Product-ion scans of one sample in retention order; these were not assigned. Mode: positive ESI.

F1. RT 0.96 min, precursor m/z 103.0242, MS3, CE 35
58.9982 [31]
67.0038 [19]
85.0138 [100]
103.0244 [18]

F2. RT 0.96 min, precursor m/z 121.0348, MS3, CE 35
71.9391 [100]
79.9292 [100]

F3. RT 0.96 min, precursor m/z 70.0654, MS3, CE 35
53.0391 [1]
68.0499 [4]
70.0653 [100]

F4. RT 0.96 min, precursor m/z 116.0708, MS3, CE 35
50.0153 [71]
50.2180 [68]
51.2850 [80]
52.3733 [71]
55.8565 [87]
59.2026 [74]
60.4004 [70]
61.4357 [80]
69.2890 [77]
70.0651 [100]
72.5077 [64]
73.6355 [84]
74.5972 [67]
83.3612 [84]
90.1019 [75]
91.1241 [80]
98.8738 [69]
104.6774 [64]
105.5256 [76]
109.4478 [66]
113.5514 [81]

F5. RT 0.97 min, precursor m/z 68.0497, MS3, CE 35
50.8742 [29]
50.8803 [28]
52.2768 [25]
54.1387 [26]
54.2538 [30]
55.5404 [32]
56.1567 [30]
56.6221 [32]
59.1901 [24]
61.0206 [34]
61.4117 [25]
62.0930 [24]
65.5876 [25]
66.2356 [25]
68.0501 [100]

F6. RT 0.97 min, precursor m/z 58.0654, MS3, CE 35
58.0654 [100]

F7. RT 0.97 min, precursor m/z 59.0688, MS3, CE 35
56.3695 [9]
59.0686 [100]

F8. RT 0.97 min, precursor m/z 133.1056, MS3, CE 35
53.1846 [74]
58.0654 [93]
59.0683 [82]
60.0766 [84]
100.8467 [62]
115.0741 [58]
133.1052 [100]

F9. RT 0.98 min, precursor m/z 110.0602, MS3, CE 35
51.9381 [1]
55.0545 [4]
65.0387 [2]
67.0418 [9]
80.0496 [5]
82.0652 [12]
92.0500 [2]
94.0295 [2]
95.0371 [3]
110.0601 [100]

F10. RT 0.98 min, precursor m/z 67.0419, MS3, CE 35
51.0231 [12]
53.0391 [14]
53.8143 [8]
55.0547 [8]
60.0562 [8]
67.0418 [100]

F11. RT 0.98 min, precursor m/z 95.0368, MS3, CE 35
62.3537 [23]
67.0423 [72]
68.0261 [33]
76.0189 [20]
89.6168 [21]
95.0367 [100]

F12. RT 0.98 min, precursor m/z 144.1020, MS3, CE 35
57.2354 [3]
58.0653 [27]
84.0809 [25]
113.0298 [5]
117.0456 [3]
118.5956 [3]
126.0381 [4]
144.1019 [100]

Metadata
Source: Homo sapiens
Instrument: Thermo Fusion Tribrid Orbitrap
Extract: 80% methanol with 0.1% formic acid
Material: feces
Sample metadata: treatment: defined diet; chromatography: Reversed phase; BEH C18 column (2.1 × 100 mm, 1.7 µm particle size; )
Data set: Global profiling for human feces
